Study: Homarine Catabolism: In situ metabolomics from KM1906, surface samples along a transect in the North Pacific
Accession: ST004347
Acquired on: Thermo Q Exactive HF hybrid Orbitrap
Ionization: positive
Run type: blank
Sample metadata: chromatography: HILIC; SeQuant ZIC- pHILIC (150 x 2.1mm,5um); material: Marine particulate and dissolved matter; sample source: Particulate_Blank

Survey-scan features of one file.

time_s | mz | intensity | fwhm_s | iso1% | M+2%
143 | 158.986 | 3.5e4 | 70 | - | -
143 | 162.985 | 3.4e4 | 44 | - | -
143 | 96.056 | 3.2e4 | 18 | - | -
143 | 278.995 | 3.0e4 | 10 | - | -
144 | 275.091 | 3.4e4 | 28 | - | -
145 | 241.105 | 7.1e4 | 13 | - | -
145 | 158.137 | 2.9e4 | 20 | - | -
145 | 126.075 | 2.9e4 | 10 | - | -
146 | 103.051 | 3.3e4 | 58 | - | -
147 | 225.207 | 1.4e5 | 115 | - | -
148 | 60.058 | 5.1e4 | 59 | - | -
148 | 149.014 | 3.6e4 | 35 | - | -
149 | 96.045 | 1.1e5 | 20 | - | -
149 | 142.052 | 4.4e4 | 39 | - | -
150 | 103.087 | 4.9e4 | 26 | - | -
150 | 148.073 | 4.2e4 | 35 | - | -
151 | 89.072 | 1.4e5 | 20 | - | -
151 | 504.265 | 1.1e5 | 17 | 26 | -
151 | 339.088 | 4.6e4 | 36 | - | -
151 | 72.045 | 3.0e4 | 26 | - | -
151 | 160.097 | 2.8e4 | 23 | - | -
152 | 95.050 | 5.5e4 | 32 | - | -
152 | 79.022 | 3.2e4 | 17 | - | -
153 | 398.994 | 4.5e4 | 153 | - | -
153 | 180.120 | 4.3e4 | 22 | - | -
154 | 122.547 | 3.5e4 | 67 | - | -
154 | 257.153 | 2.9e4 | 24 | - | -
155 | 149.117 | 2.8e4 | 95 | - | -
156 | 144.077 | 3.3e4 | 49 | - | -
158 | 151.092 | 8.3e4 | 21 | - | -
158 | 216.095 | 3.2e4 | 21 | - | -
160 | 200.968 | 2.9e4 | 50 | - | -
161 | 123.056 | 1.6e5 | 20 | - | -
161 | 115.069 | 3.3e4 | 16 | - | -
161 | 447.348 | 3.0e4 | 15 | - | -
163 | 114.055 | 4.8e4 | 22 | - | -
163 | 128.954 | 4.1e4 | 119 | - | -
163 | 400.992 | 3.2e4 | 26 | - | -
164 | 124.097 | 5.0e4 | 19 | - | -
165 | 94.546 | 6.1e4 | 24 | - | -
